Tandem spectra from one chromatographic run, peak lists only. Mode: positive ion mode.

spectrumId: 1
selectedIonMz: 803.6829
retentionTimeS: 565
| 803.6813 | 999 |
| 688.6322 | 126 |
| 662.6120 | 125 |
| 184.0730 | 72 |
| 59.0638 | 52 |
| 641.6256 | 29 |
| 623.6129 | 26 |
| 640.6194 | 14 |
| 786.6068 | 14 |
| 786.6382 | 12 |
| 785.6541 | 11 |
| 622.6021 | 10 |
| 366.3739 | 9 |
| 661.6036 | 9 |
| 412.3906 | 9 |
| 340.2882 | 7 |
| 185.0824 | 7 |
| 392.2906 | 6 |

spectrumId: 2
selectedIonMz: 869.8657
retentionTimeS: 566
| 866.6537 | 999 |
| 844.6769 | 775 |
| 184.0731 | 699 |
| 717.6721 | 392 |
| 810.5929 | 218 |
| 867.6590 | 215 |
| 845.6800 | 164 |
| 807.5762 | 98 |
| 858.6931 | 89 |
| 684.5905 | 88 |
| 577.5055 | 67 |
| 807.6354 | 67 |
| 686.6058 | 64 |
| 683.5830 | 63 |
| 852.7653 | 62 |
| 809.6518 | 60 |
| 711.6236 | 60 |
| 835.6312 | 59 |

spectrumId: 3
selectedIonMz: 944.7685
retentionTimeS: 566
| 886.7209 | 999 |
| 944.7709 | 354 |
| 569.3292 | 117 |
| 184.0733 | 73 |
| 359.3136 | 44 |
| 483.3865 | 34 |
| 909.7798 | 24 |
| 553.3055 | 24 |
| 341.3033 | 22 |

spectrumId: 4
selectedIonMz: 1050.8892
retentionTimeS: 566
| 1050.8927 | 999 |
| 974.8339 | 163 |
| 366.3728 | 102 |
| 587.5399 | 50 |
| 1032.8677 | 37 |
| 856.7061 | 34 |
| 548.5362 | 31 |
| 392.3887 | 30 |
| 992.8480 | 26 |
| 364.3598 | 23 |
| 784.6226 | 18 |
| 427.3056 | 11 |
| 589.5574 | 10 |
| 561.5202 | 10 |
| 1047.5277 | 9 |
| 264.2686 | 8 |
| 1047.4822 | 7 |
| 184.0724 | 7 |

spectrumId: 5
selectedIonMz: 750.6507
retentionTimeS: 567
| 750.6537 | 999 |
| 451.3780 | 211 |
| 575.4991 | 116 |
| 479.4106 | 112 |
| 477.3944 | 80 |
| 453.3954 | 61 |
| 603.5342 | 50 |
| 707.4912 | 50 |
| 715.6570 | 47 |
| 617.5521 | 44 |
| 589.5165 | 40 |
| 505.4189 | 35 |
| 507.4401 | 33 |
| 437.3598 | 33 |
| 733.6554 | 32 |
| 715.6312 | 29 |
| 563.4927 | 29 |
| 423.3450 | 29 |

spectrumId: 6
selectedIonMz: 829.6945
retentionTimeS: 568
| 829.7004 | 999 |
| 811.6825 | 259 |
| 184.0740 | 100 |
| 631.6179 | 75 |
| 649.6319 | 75 |
| 59.0628 | 52 |
| 688.6257 | 35 |
| 794.6836 | 25 |
| 264.2676 | 23 |
| 812.6838 | 18 |
| 648.6209 | 16 |
| 632.6284 | 16 |
| 630.6204 | 15 |
| 265.2722 | 15 |
| 619.6176 | 13 |
| 667.6452 | 13 |
| 650.6470 | 11 |
| 769.5175 | 9 |

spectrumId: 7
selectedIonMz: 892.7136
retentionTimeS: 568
| 575.5020 | 999 |
| 857.7567 | 747 |
| 603.5326 | 649 |
| 601.5156 | 479 |
| 577.5151 | 384 |
| 875.7627 | 210 |
| 833.5966 | 84 |
| 593.5051 | 54 |
| 547.4688 | 54 |
| 839.7397 | 46 |
| 465.3561 | 45 |
| 709.6094 | 42 |
| 573.4865 | 41 |
| 747.6277 | 31 |
| 736.6089 | 25 |
| 590.4529 | 25 |
| 707.5974 | 21 |
| 619.5207 | 21 |

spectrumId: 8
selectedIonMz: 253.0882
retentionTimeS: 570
| 195.0358 | 999 |
| 116.9681 | 745 |
| 59.0631 | 414 |
| 253.0911 | 100 |
| 134.9791 | 56 |
| 114.9530 | 30 |
| 88.9376 | 27 |

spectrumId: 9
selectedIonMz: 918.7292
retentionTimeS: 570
| 883.7717 | 999 |
| 601.5171 | 941 |
| 603.5289 | 505 |
| 860.7023 | 176 |
| 573.4838 | 157 |
| 901.7845 | 105 |
| 491.3728 | 90 |
| 465.3543 | 83 |
| 865.7622 | 80 |
| 773.6513 | 69 |
| 575.5020 | 56 |
| 733.6210 | 54 |
| 619.5255 | 47 |
| 886.7141 | 45 |
| 762.6187 | 43 |
| 501.3919 | 43 |
| 339.2896 | 41 |
| 775.6664 | 40 |

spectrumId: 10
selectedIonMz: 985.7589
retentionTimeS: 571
| 985.7734 | 999 |
| 886.7298 | 202 |
| 712.5928 | 38 |
| 872.7007 | 35 |
| 711.5978 | 29 |
| 968.8436 | 25 |
| 59.0629 | 24 |
| 898.7148 | 21 |
| 968.8062 | 16 |
| 550.5011 | 16 |
| 925.6178 | 16 |
| 313.2678 | 15 |
| 925.6553 | 14 |
| 184.0719 | 13 |
| 898.7660 | 12 |
| 568.5571 | 12 |
| 791.6093 | 11 |
| 314.2741 | 11 |

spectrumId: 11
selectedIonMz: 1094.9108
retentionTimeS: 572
| 1094.9199 | 999 |
| 1076.8833 | 135 |
| 1018.8526 | 116 |
| 1077.9015 | 48 |
| 900.7253 | 47 |
| 628.6020 | 26 |
| 592.5650 | 15 |
| 392.3885 | 15 |
| 394.4052 | 12 |
| 574.5524 | 10 |
| 59.0628 | 10 |
| 995.8638 | 9 |
| 899.7305 | 9 |
| 610.5901 | 9 |
| 264.2681 | 8 |
| 393.3940 | 7 |
| 977.8464 | 7 |
| 603.5366 | 6 |

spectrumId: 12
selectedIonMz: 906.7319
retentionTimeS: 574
| 577.5167 | 999 |
| 633.5068 | 844 |
| 607.4884 | 750 |
| 871.7680 | 559 |
| 589.5140 | 345 |
| 615.5310 | 288 |
| 603.5316 | 274 |
| 848.6891 | 232 |
| 601.5169 | 174 |
| 575.4994 | 172 |
| 59.0637 | 118 |
| 561.4829 | 99 |
| 847.6797 | 98 |
| 889.7410 | 91 |
| 903.8533 | 88 |
| 491.3683 | 82 |
| 846.6085 | 81 |
| 889.7723 | 72 |

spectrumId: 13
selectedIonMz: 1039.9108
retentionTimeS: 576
| 1021.8676 | 999 |
| 427.3032 | 512 |
| 613.5922 | 391 |
| 428.3072 | 350 |
| 612.5903 | 266 |
| 845.6689 | 260 |
| 1004.8713 | 246 |
| 595.5762 | 213 |
| 1022.8753 | 179 |
| 594.5757 | 116 |
| 639.6083 | 114 |
| 641.6235 | 96 |
| 578.5219 | 82 |
| 265.2532 | 82 |
| 638.6006 | 76 |
| 621.6000 | 62 |
| 401.2865 | 59 |
| 391.2835 | 57 |

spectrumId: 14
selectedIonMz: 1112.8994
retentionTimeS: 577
| 1112.8921 | 999 |
| 1094.8894 | 612 |
| 1095.8979 | 124 |
| 646.6099 | 67 |
| 628.5974 | 52 |
| 690.6477 | 47 |
| 1077.8816 | 44 |
| 640.6199 | 32 |
| 602.5829 | 25 |
| 264.2664 | 24 |
| 620.5958 | 20 |
| 689.6455 | 20 |
| 604.5291 | 16 |
| 622.6118 | 14 |

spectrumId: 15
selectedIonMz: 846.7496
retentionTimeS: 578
| 661.6083 | 999 |
| 184.0736 | 721 |
| 788.6139 | 137 |
| 185.0768 | 66 |
| 100.1135 | 61 |
| 811.6777 | 48 |
| 843.9680 | 44 |
| 829.6938 | 37 |

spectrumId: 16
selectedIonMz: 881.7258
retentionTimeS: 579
| 881.7179 | 999 |
| 873.7033 | 114 |
| 872.7014 | 109 |
| 59.0630 | 53 |
| 184.0734 | 26 |
| 822.5980 | 23 |
| 698.6083 | 15 |
| 863.7719 | 11 |
| 846.6686 | 11 |
| 499.3622 | 8 |
| 863.7128 | 8 |
| 604.5380 | 8 |
| 868.6642 | 7 |
| 718.6881 | 7 |
| 796.6317 | 6 |
| 878.8606 | 6 |
| 676.6193 | 6 |
| 643.4991 | 5 |

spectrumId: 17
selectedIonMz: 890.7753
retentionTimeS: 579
| 890.7657 | 999 |
| 591.4940 | 386 |
| 617.5117 | 220 |
| 873.7454 | 183 |
| 575.5004 | 175 |
| 603.5289 | 119 |
| 619.5267 | 119 |
| 577.5161 | 111 |
| 886.7172 | 54 |
| 872.7053 | 47 |
| 601.5157 | 40 |
| 855.7337 | 37 |
| 184.0733 | 32 |
| 573.4852 | 31 |
| 593.5107 | 28 |
| 493.3877 | 14 |
| 477.3865 | 11 |
| 887.9039 | 10 |

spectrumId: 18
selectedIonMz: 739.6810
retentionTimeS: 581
| 689.6378 | 999 |
| 425.3936 | 797 |
| 466.3935 | 685 |
| 339.2857 | 462 |
| 465.3888 | 338 |
| 59.0630 | 335 |
| 440.3797 | 230 |
| 494.4238 | 214 |
| 437.3598 | 205 |
| 606.5552 | 202 |
| 438.3508 | 190 |
| 439.3779 | 179 |
| 552.4915 | 176 |
| 550.4970 | 161 |
| 634.5809 | 157 |
| 523.4648 | 147 |
| 524.4685 | 142 |
| 410.3473 | 130 |

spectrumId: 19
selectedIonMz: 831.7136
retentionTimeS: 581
| 831.7087 | 999 |
| 59.0631 | 160 |
| 690.6440 | 140 |
| 184.0736 | 36 |
| 519.4335 | 16 |
| 395.4072 | 12 |
| 394.4035 | 11 |
| 493.4200 | 10 |
| 716.6492 | 10 |
| 689.6405 | 7 |
| 339.2891 | 7 |
| 829.0573 | 7 |
| 547.4761 | 7 |
| 651.6476 | 7 |
| 491.4136 | 6 |
| 575.4980 | 6 |
| 340.2942 | 6 |
| 829.0104 | 6 |

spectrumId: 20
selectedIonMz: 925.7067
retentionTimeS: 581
| 769.5902 | 999 |
| 825.6140 | 856 |
| 780.6153 | 558 |
| 879.6970 | 514 |
| 767.5728 | 322 |
| 184.0732 | 251 |
| 740.5862 | 251 |
| 779.6152 | 230 |
| 738.5743 | 211 |
| 795.6091 | 189 |
| 731.6357 | 177 |
| 781.6192 | 170 |
| 656.5002 | 161 |
| 766.5963 | 145 |
| 811.6000 | 130 |
| 654.4823 | 114 |
| 725.5626 | 107 |
| 783.5655 | 96 |

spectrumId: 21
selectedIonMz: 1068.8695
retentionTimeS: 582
| 1068.8698 | 999 |
| 1033.8781 | 177 |
| 874.7106 | 112 |
| 1051.8840 | 86 |
| 873.7092 | 19 |
| 1050.8998 | 16 |
| 1028.8707 | 8 |
| 589.5762 | 6 |
| 607.5856 | 6 |
| 184.0734 | 6 |

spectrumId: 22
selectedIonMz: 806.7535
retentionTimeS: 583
| 806.7479 | 999 |
| 691.6500 | 298 |
| 100.1124 | 205 |
| 535.4617 | 41 |
| 184.0731 | 39 |
| 59.0640 | 35 |
| 746.6080 | 33 |
| 534.4515 | 23 |
| 689.6450 | 21 |
| 789.6172 | 21 |
| 509.4374 | 19 |
| 771.6409 | 17 |
| 575.4851 | 15 |
| 551.4894 | 14 |
| 549.4758 | 14 |
| 509.4608 | 14 |
| 547.4582 | 13 |
| 83.0861 | 12 |

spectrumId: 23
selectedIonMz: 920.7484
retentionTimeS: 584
| 920.7489 | 999 |
| 575.5020 | 273 |
| 603.5323 | 161 |
| 775.6635 | 123 |
| 465.3562 | 109 |
| 493.3883 | 103 |
| 491.3701 | 87 |
| 764.6380 | 80 |
| 735.6359 | 77 |
| 757.6282 | 63 |
| 601.5162 | 57 |
| 503.4068 | 44 |
| 477.3908 | 42 |
| 467.3725 | 42 |
| 573.4871 | 37 |
| 501.3950 | 36 |
| 885.7865 | 35 |
| 651.5403 | 33 |

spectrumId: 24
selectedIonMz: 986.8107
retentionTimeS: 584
| 986.8160 | 999 |
| 313.2730 | 137 |
| 551.5056 | 117 |
| 887.7252 | 91 |
| 523.4711 | 72 |
| 401.2871 | 55 |
| 887.7547 | 30 |
| 285.2460 | 29 |
| 429.3228 | 26 |
| 928.7435 | 26 |
| 928.7846 | 23 |
| 969.6509 | 22 |
| 411.3071 | 18 |
| 928.7143 | 17 |
| 569.5118 | 17 |
| 383.2719 | 16 |
| 926.6608 | 15 |
| 927.7706 | 13 |

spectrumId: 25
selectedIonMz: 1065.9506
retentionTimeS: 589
| 1047.8864 | 999 |
| 603.5872 | 157 |
| 621.5983 | 153 |
| 602.5839 | 115 |
| 620.5943 | 103 |
| 264.2689 | 52 |
| 605.6025 | 32 |
| 265.2715 | 28 |
| 591.5864 | 25 |
| 604.6003 | 21 |

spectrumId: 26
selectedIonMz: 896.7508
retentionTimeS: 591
| 896.7446 | 999 |
| 467.3715 | 151 |
| 549.4865 | 122 |
| 577.5160 | 118 |
| 551.5022 | 74 |
| 493.3865 | 68 |
| 465.3556 | 59 |
| 509.3810 | 54 |
| 483.3665 | 38 |
| 481.3503 | 36 |
| 879.7286 | 31 |
| 599.4919 | 31 |
| 737.6468 | 28 |
| 598.4873 | 24 |
| 439.3425 | 23 |
| 709.6157 | 23 |
| 625.5250 | 22 |
| 720.6088 | 21 |

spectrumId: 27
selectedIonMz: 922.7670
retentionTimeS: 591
| 922.7533 | 999 |
| 493.3866 | 137 |
| 575.5012 | 124 |
| 577.5161 | 76 |
| 465.3576 | 69 |
| 467.3721 | 62 |
| 509.3810 | 62 |
| 603.5297 | 56 |
| 863.6419 | 54 |
| 746.6276 | 44 |
| 591.4940 | 38 |
| 777.6798 | 37 |
| 507.3758 | 37 |
| 491.3700 | 35 |
| 739.6519 | 31 |
| 481.3492 | 28 |
| 735.6315 | 27 |
| 463.3733 | 24 |

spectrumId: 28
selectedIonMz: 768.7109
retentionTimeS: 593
| 495.4303 | 999 |
| 523.4629 | 928 |
| 522.4573 | 788 |
| 494.4284 | 740 |
| 551.4948 | 545 |
| 497.4478 | 527 |
| 496.4410 | 490 |
| 550.4910 | 335 |
| 579.5234 | 322 |
| 468.4079 | 229 |
| 525.4767 | 220 |
| 493.4224 | 213 |
| 521.4528 | 206 |
| 469.4173 | 203 |
| 578.5164 | 192 |
| 524.4752 | 190 |
| 627.5304 | 100 |
| 467.4057 | 100 |

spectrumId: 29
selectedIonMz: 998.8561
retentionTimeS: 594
| 998.8536 | 999 |
| 537.5214 | 274 |
| 313.2744 | 243 |
| 555.5318 | 142 |
| 563.5370 | 135 |
| 195.0356 | 103 |
| 427.3039 | 102 |
| 535.5086 | 77 |
| 581.5454 | 69 |
| 553.5175 | 38 |
| 401.2881 | 32 |
| 409.2915 | 28 |
| 196.0394 | 27 |
| 429.3196 | 23 |
| 285.2413 | 18 |
| 391.2819 | 16 |
| 739.5711 | 15 |
| 265.2523 | 14 |

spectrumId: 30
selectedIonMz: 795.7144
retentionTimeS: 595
| 795.7142 | 999 |
| 523.4607 | 205 |
| 522.4551 | 172 |
| 524.4616 | 168 |
| 550.4810 | 133 |
| 549.4753 | 132 |
| 521.4465 | 113 |
| 551.4934 | 71 |
| 577.5070 | 66 |
| 578.5098 | 63 |
| 548.4754 | 58 |
| 552.4918 | 56 |
| 495.4306 | 55 |
| 496.4363 | 52 |
| 520.4424 | 48 |
| 497.4467 | 47 |
| 494.4279 | 37 |
| 576.5014 | 27 |

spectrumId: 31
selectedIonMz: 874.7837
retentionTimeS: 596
| 689.6393 | 999 |
| 184.0739 | 934 |
| 185.0761 | 128 |
| 100.1132 | 70 |
| 186.0777 | 43 |

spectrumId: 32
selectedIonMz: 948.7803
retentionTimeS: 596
| 948.7787 | 999 |
| 493.3867 | 218 |
| 603.5306 | 187 |
| 601.5161 | 170 |
| 491.3710 | 99 |
| 803.6948 | 95 |
| 503.4070 | 93 |
| 509.3809 | 58 |
| 507.3648 | 56 |
| 505.4227 | 47 |
| 763.6578 | 45 |
| 761.6451 | 41 |
| 785.6579 | 39 |
| 792.6667 | 36 |
| 465.3924 | 32 |
| 617.5131 | 28 |
| 533.4149 | 28 |
| 772.6409 | 26 |

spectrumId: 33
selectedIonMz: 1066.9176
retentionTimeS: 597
| 1048.9036 | 999 |
| 640.6198 | 944 |
| 1066.9104 | 801 |
| 622.6099 | 370 |
| 872.7057 | 305 |
| 648.6260 | 257 |
| 666.6346 | 123 |
| 620.5947 | 106 |
| 1031.8965 | 100 |
| 401.2892 | 94 |
| 630.6158 | 87 |
| 1049.9059 | 79 |
| 638.6023 | 69 |
| 383.2784 | 42 |
| 239.2371 | 42 |
| 668.6526 | 40 |
| 429.3178 | 39 |
| 602.5845 | 38 |

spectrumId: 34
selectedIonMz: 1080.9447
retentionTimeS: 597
| 1062.9117 | 999 |
| 886.7192 | 190 |
| 618.6066 | 76 |
| 617.6002 | 75 |
| 654.6332 | 72 |
| 636.6208 | 62 |
| 635.6177 | 45 |
| 616.6000 | 42 |
| 264.2704 | 34 |
| 634.6084 | 31 |
| 427.3042 | 28 |
| 253.0883 | 21 |

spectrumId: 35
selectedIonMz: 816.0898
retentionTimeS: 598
| 184.0742 | 999 |
| 797.6846 | 50 |
| 185.0771 | 33 |
| 125.0012 | 31 |

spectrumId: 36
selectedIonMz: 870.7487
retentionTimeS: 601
| 573.4792 | 999 |
| 599.4946 | 982 |
| 853.7155 | 975 |
| 870.7405 | 636 |
| 571.4659 | 437 |
| 575.4946 | 359 |
| 835.7090 | 189 |
| 601.5075 | 169 |
| 263.2361 | 151 |
| 337.2726 | 98 |
| 575.0519 | 95 |
| 867.9523 | 90 |
| 311.2569 | 85 |
| 261.2206 | 81 |
| 237.2209 | 59 |
| 245.2260 | 57 |
| 574.4886 | 48 |
| 319.2624 | 46 |

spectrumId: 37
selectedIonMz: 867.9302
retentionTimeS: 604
| 561.4882 | 999 |
| 535.4724 | 838 |
| 573.4974 | 694 |
| 547.4719 | 632 |
| 533.4593 | 308 |
| 808.5776 | 295 |
| 587.5029 | 284 |
| 684.5869 | 200 |
| 575.4896 | 196 |
| 575.5086 | 194 |
| 589.5187 | 190 |
| 601.5241 | 179 |
| 184.0749 | 163 |
| 563.7881 | 129 |
| 684.6124 | 116 |
| 594.5313 | 112 |
| 551.5081 | 112 |
| 564.7983 | 109 |

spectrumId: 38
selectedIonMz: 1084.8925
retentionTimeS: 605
| 1084.9053 | 999 |
| 1049.9093 | 893 |
| 1067.9203 | 408 |
| 631.6183 | 57 |
| 649.6296 | 41 |
| 887.8558 | 29 |
| 630.6130 | 28 |
| 648.6260 | 25 |
| 905.8655 | 23 |

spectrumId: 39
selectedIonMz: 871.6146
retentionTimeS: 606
| 574.4861 | 999 |
| 854.7238 | 932 |
| 600.5024 | 925 |
| 573.4837 | 803 |
| 576.5029 | 653 |
| 599.5001 | 627 |
| 572.4730 | 508 |
| 575.5001 | 435 |
| 598.4885 | 404 |
| 571.4695 | 293 |
| 602.5191 | 247 |
| 597.4846 | 204 |
| 836.7167 | 167 |
| 601.5156 | 121 |
| 261.2215 | 87 |
| 868.9573 | 76 |
| 263.2373 | 59 |
| 337.2737 | 46 |

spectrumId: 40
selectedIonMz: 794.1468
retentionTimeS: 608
| 521.4536 | 999 |
| 549.4858 | 923 |
| 523.4702 | 634 |
| 495.4372 | 246 |
| 577.5136 | 187 |
| 551.5004 | 90 |
| 777.6956 | 22 |

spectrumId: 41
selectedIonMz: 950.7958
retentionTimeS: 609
| 950.7943 | 999 |
| 493.3874 | 204 |
| 603.5338 | 194 |
| 509.3807 | 95 |
| 763.6628 | 44 |
| 465.3907 | 35 |
| 679.5672 | 35 |
| 463.3752 | 27 |
| 792.6624 | 27 |
| 605.5335 | 26 |
| 619.5310 | 25 |
| 491.3692 | 23 |
| 774.6589 | 22 |
| 748.6385 | 15 |
| 381.2987 | 14 |
| 773.6247 | 14 |
| 495.4040 | 12 |
| 449.3617 | 11 |

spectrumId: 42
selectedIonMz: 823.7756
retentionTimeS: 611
| 550.4846 | 999 |
| 551.4925 | 947 |
| 552.4955 | 763 |
| 549.4781 | 720 |
| 578.5127 | 480 |
| 577.5074 | 463 |
| 523.4604 | 370 |
| 548.4728 | 341 |
| 524.4680 | 339 |
| 522.4577 | 211 |
| 576.5037 | 201 |
| 525.4772 | 163 |
| 526.4777 | 133 |
| 547.4707 | 86 |
| 806.7196 | 84 |
| 579.5231 | 84 |
| 580.5245 | 79 |
| 606.5385 | 43 |

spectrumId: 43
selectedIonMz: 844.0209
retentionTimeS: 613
| 184.0736 | 999 |
| 659.5980 | 73 |
| 577.4973 | 64 |
| 547.4684 | 47 |
| 185.0780 | 40 |
| 826.7240 | 38 |
| 548.4645 | 31 |
| 264.2680 | 22 |

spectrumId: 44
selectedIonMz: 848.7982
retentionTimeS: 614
| 577.5071 | 999 |
| 576.5040 | 952 |
| 575.4949 | 836 |
| 549.4799 | 663 |
| 574.4901 | 583 |
| 551.4924 | 582 |
| 550.4901 | 573 |
| 548.4748 | 545 |
| 831.7316 | 270 |
| 603.5250 | 268 |
| 602.5212 | 197 |
| 547.4716 | 183 |
| 573.4869 | 181 |
| 605.5394 | 63 |
| 846.0272 | 53 |
| 604.5366 | 49 |
| 601.5172 | 47 |
| 813.7209 | 43 |

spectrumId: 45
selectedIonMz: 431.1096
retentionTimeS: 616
| 237.0832 | 999 |
| 195.0363 | 758 |
| 116.9683 | 185 |
| 431.1104 | 59 |
| 134.9781 | 29 |

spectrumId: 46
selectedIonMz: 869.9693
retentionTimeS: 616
| 184.0728 | 999 |
| 601.5181 | 299 |
| 855.7435 | 261 |
| 575.5007 | 117 |
| 185.0823 | 88 |

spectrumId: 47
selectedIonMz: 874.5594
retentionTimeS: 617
| 576.5021 | 999 |
| 575.4929 | 960 |
| 577.5060 | 903 |
| 574.4878 | 837 |
| 602.5184 | 822 |
| 603.5215 | 796 |
| 601.5101 | 676 |
| 857.7444 | 627 |
| 600.5037 | 433 |
| 573.4852 | 330 |
| 599.4993 | 128 |
| 578.5185 | 108 |
| 579.5213 | 100 |
| 839.7339 | 92 |
| 689.6398 | 67 |
| 856.7413 | 66 |
| 871.9647 | 59 |
| 263.2367 | 52 |

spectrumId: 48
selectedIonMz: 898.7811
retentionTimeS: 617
| 601.5114 | 999 |
| 599.4964 | 909 |
| 881.7486 | 893 |
| 898.7739 | 564 |
| 603.5257 | 280 |
| 863.7433 | 170 |
| 263.2369 | 134 |
| 339.2893 | 95 |
| 895.8975 | 85 |
| 337.2737 | 80 |
| 603.1222 | 80 |
| 261.2217 | 59 |
| 265.2524 | 58 |
| 602.9166 | 54 |
| 245.2269 | 50 |
| 602.5506 | 49 |
| 627.5303 | 45 |
| 601.1033 | 42 |

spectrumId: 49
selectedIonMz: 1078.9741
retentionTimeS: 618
| 1060.9391 | 999 |
| 652.6563 | 225 |
| 632.6300 | 149 |
| 634.6440 | 96 |
| 264.2682 | 70 |
| 614.6210 | 66 |
| 650.6403 | 40 |
| 195.0360 | 38 |
| 796.6868 | 25 |

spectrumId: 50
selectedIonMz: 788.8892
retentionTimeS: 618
| 788.8894 | 999 |
| 184.0734 | 332 |
| 603.5300 | 19 |
| 185.0760 | 11 |
| 124.9994 | 7 |

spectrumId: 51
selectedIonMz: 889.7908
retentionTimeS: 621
| 889.7878 | 999 |
| 59.0638 | 201 |
| 590.5150 | 106 |
| 591.5240 | 89 |
| 589.5094 | 87 |
| 603.5227 | 70 |
| 604.5255 | 64 |
| 592.5266 | 59 |
| 602.5163 | 55 |
| 872.7653 | 48 |
| 588.5049 | 43 |
| 601.5116 | 18 |
| 618.5419 | 13 |
| 575.4884 | 12 |
| 617.5350 | 11 |
| 587.5033 | 10 |
| 576.4910 | 9 |
| 616.5326 | 9 |

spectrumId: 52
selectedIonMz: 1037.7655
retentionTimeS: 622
| 1037.7671 | 999 |
| 195.0358 | 865 |
| 843.6636 | 208 |
| 853.7106 | 83 |
| 879.7320 | 74 |
| 849.7892 | 65 |
| 184.0730 | 63 |
| 1019.8799 | 55 |
| 879.7599 | 41 |
| 116.9673 | 38 |
| 576.4946 | 28 |
| 823.7231 | 27 |
| 551.5123 | 22 |

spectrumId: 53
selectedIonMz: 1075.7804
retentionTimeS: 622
| 195.0357 | 999 |
| 1075.7791 | 897 |
| 881.7469 | 144 |
| 880.7347 | 61 |
| 1057.9146 | 48 |
| 116.9698 | 47 |
| 881.7095 | 36 |
| 217.0194 | 21 |

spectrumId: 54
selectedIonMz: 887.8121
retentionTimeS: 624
| 590.5193 | 999 |
| 588.5052 | 939 |
| 602.5201 | 865 |
| 587.5013 | 470 |
| 589.5146 | 444 |
| 601.5187 | 406 |
| 870.7578 | 386 |
| 616.5360 | 157 |
| 574.4897 | 145 |
| 600.5042 | 133 |
| 184.0742 | 115 |
| 599.4970 | 79 |
| 573.4838 | 67 |
| 604.5357 | 65 |
| 592.5361 | 51 |
| 576.5037 | 51 |
| 615.5323 | 45 |
| 603.5337 | 45 |

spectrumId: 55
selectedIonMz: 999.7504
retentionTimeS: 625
| 195.0364 | 999 |
| 999.7465 | 905 |
| 900.7266 | 80 |
| 939.7455 | 79 |
| 982.6876 | 50 |
| 939.7805 | 45 |
| 116.9683 | 43 |
| 603.5333 | 32 |
| 575.5011 | 29 |
| 900.7515 | 23 |
| 940.7336 | 21 |

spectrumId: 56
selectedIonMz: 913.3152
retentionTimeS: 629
| 913.3146 | 999 |
| 609.8619 | 300 |
| 608.8569 | 268 |
| 610.8702 | 201 |
| 611.8776 | 154 |
| 601.5093 | 82 |
| 603.5225 | 75 |
| 612.8814 | 73 |
| 613.8858 | 35 |
| 883.7659 | 28 |
| 603.1201 | 21 |
| 607.8496 | 21 |
| 599.5045 | 20 |
| 265.2512 | 20 |
| 339.2882 | 19 |
| 263.2361 | 17 |
| 615.5304 | 16 |
| 602.5442 | 13 |

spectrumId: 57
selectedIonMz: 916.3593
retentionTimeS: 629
| 611.8754 | 999 |
| 612.8814 | 899 |
| 613.8875 | 358 |
| 610.8708 | 87 |
| 59.0631 | 49 |
| 614.8902 | 40 |

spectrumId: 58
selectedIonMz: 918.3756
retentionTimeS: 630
| 613.8876 | 999 |
| 614.8917 | 116 |
| 612.8817 | 115 |

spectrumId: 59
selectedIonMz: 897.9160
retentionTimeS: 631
| 563.4964 | 999 |
| 589.5129 | 920 |
| 603.5299 | 717 |
| 577.5173 | 647 |
| 575.5021 | 551 |
| 591.5295 | 544 |
| 600.4992 | 358 |
| 184.0746 | 290 |
| 549.4847 | 280 |
| 565.5151 | 225 |
| 880.7257 | 146 |
| 599.5027 | 144 |
| 838.6104 | 128 |
| 601.5268 | 124 |
| 577.4905 | 101 |
| 547.4659 | 93 |
| 598.4886 | 87 |
| 265.2577 | 87 |

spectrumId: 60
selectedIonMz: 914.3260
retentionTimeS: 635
| 615.5316 | 999 |
| 601.5149 | 882 |
| 617.5471 | 810 |
| 897.7819 | 210 |
| 914.3187 | 145 |
| 603.5310 | 124 |
| 589.5167 | 78 |
| 609.8610 | 45 |
| 610.8719 | 43 |
| 591.5299 | 41 |
| 629.5407 | 39 |
| 599.5022 | 32 |
| 587.5013 | 32 |
| 611.8790 | 28 |
| 263.2388 | 26 |

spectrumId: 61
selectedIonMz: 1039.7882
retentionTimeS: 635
| 845.6773 | 999 |
| 881.7469 | 708 |
| 195.0366 | 626 |
| 184.0738 | 113 |
| 877.7941 | 81 |
| 986.7502 | 73 |
| 844.6932 | 66 |
| 844.6610 | 61 |
| 851.7758 | 59 |
| 1021.8965 | 44 |
| 116.9700 | 43 |
| 845.5927 | 36 |
| 740.6482 | 33 |
| 850.7772 | 33 |
| 981.8058 | 21 |

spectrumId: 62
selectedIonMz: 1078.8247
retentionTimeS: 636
| 195.0366 | 999 |
| 884.7551 | 317 |
| 1060.9370 | 190 |
| 196.0386 | 128 |
| 883.7389 | 62 |
| 116.9689 | 59 |
| 794.6853 | 48 |
| 884.7031 | 45 |
| 632.6302 | 45 |
| 184.0742 | 43 |
| 794.6597 | 40 |
| 579.5239 | 36 |
| 850.7692 | 32 |
| 614.6165 | 27 |
| 577.5258 | 20 |

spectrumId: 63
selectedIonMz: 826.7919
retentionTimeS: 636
| 553.5071 | 999 |
| 552.5052 | 876 |
| 551.5003 | 270 |
| 524.4738 | 21 |

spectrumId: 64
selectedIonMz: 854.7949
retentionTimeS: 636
| 854.7932 | 999 |
| 580.5262 | 368 |
| 579.5208 | 288 |
| 581.5282 | 249 |
| 554.5079 | 170 |
| 553.5062 | 127 |
| 578.5192 | 98 |
| 555.5112 | 82 |
| 552.5051 | 49 |
| 577.5149 | 18 |
| 837.7735 | 17 |
| 551.5054 | 15 |
| 578.6426 | 7 |

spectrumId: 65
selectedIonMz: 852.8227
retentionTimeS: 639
| 579.5223 | 999 |
| 578.5192 | 876 |
| 553.5077 | 398 |
| 552.5037 | 396 |
| 577.5161 | 246 |
| 551.4988 | 148 |
| 550.4874 | 22 |
| 835.7617 | 22 |

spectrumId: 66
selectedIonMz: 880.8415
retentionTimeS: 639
| 580.5258 | 999 |
| 579.5225 | 834 |
| 581.5272 | 620 |
| 606.5412 | 573 |
| 605.5349 | 470 |
| 607.5423 | 408 |
| 578.5197 | 320 |
| 604.5361 | 147 |
| 577.5132 | 74 |
| 863.7807 | 58 |
| 608.5555 | 29 |
| 603.5328 | 21 |

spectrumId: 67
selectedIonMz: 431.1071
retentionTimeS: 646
| 237.0831 | 999 |
| 195.0359 | 714 |
| 116.9680 | 164 |
| 431.1107 | 67 |
| 134.9783 | 39 |

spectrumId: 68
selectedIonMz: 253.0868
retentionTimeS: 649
| 195.0371 | 999 |
| 116.9688 | 781 |
| 59.0638 | 432 |
| 253.0905 | 89 |
| 134.9794 | 70 |
| 152.9896 | 33 |
| 88.9374 | 28 |
| 114.9530 | 28 |

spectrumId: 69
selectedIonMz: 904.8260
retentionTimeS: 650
| 605.5432 | 999 |
| 603.5280 | 799 |
| 577.5126 | 575 |
| 631.5591 | 569 |
| 904.8204 | 505 |
| 887.7995 | 199 |
| 633.5797 | 102 |
| 607.5388 | 81 |
| 607.1592 | 81 |
| 575.5012 | 79 |
| 265.2527 | 73 |
| 901.9279 | 66 |
| 606.9526 | 57 |
| 604.5453 | 53 |
| 606.5838 | 51 |
| 607.3530 | 43 |
| 339.2890 | 38 |
| 341.3048 | 25 |

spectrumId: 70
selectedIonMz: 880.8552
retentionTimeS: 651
| 579.5227 | 999 |
| 607.5525 | 969 |
| 606.5493 | 838 |
| 578.5183 | 827 |
| 581.5363 | 697 |
| 580.5332 | 682 |
| 577.5156 | 280 |
| 605.5458 | 251 |
| 552.5037 | 66 |
| 553.5056 | 59 |
| 551.4936 | 53 |
| 863.7930 | 44 |
| 877.9951 | 36 |
| 550.4859 | 31 |
| 609.5665 | 30 |
| 608.5658 | 27 |

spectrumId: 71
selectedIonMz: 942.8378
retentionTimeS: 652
| 942.8401 | 999 |
| 645.5787 | 192 |
| 643.5626 | 115 |
| 629.5490 | 86 |
| 925.8171 | 71 |
| 615.5344 | 71 |
| 601.5156 | 69 |
| 599.5001 | 57 |
| 617.5504 | 25 |
| 184.0728 | 18 |
| 671.5984 | 17 |
| 619.5541 | 12 |
| 573.4946 | 11 |
| 657.5831 | 9 |
| 631.5637 | 9 |
| 907.7990 | 8 |
| 627.5433 | 8 |
| 647.6093 | 6 |

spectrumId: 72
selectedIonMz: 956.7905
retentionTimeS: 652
| 657.5786 | 999 |
| 659.5955 | 664 |
| 601.5165 | 529 |
| 629.5478 | 529 |
| 939.8356 | 237 |
| 603.5316 | 173 |
| 631.5642 | 152 |
| 184.0732 | 83 |
| 685.6074 | 78 |
| 762.5886 | 58 |
| 953.7750 | 35 |
| 575.5002 | 33 |
| 573.4866 | 31 |
| 263.2366 | 24 |

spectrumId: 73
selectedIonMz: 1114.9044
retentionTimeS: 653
| 728.5568 | 999 |
| 480.3072 | 392 |
| 339.2900 | 252 |
| 390.2762 | 115 |

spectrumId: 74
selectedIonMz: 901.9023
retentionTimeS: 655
| 602.5189 | 999 |
| 601.5159 | 473 |
| 604.5328 | 445 |
| 184.0727 | 278 |
| 603.5293 | 226 |
| 884.7727 | 154 |
| 579.5263 | 53 |
| 185.0758 | 32 |

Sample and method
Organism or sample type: Mus musculus
Study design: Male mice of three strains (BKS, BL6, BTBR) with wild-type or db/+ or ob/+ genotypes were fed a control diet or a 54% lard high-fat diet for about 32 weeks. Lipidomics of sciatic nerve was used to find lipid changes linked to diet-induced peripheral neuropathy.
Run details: strain: BKS (C57BLKS/J); genotype: wild type; treatment: control diet; method: QTOF positive mode; material: sciatic nerve; time: 36 weeks of age
Study: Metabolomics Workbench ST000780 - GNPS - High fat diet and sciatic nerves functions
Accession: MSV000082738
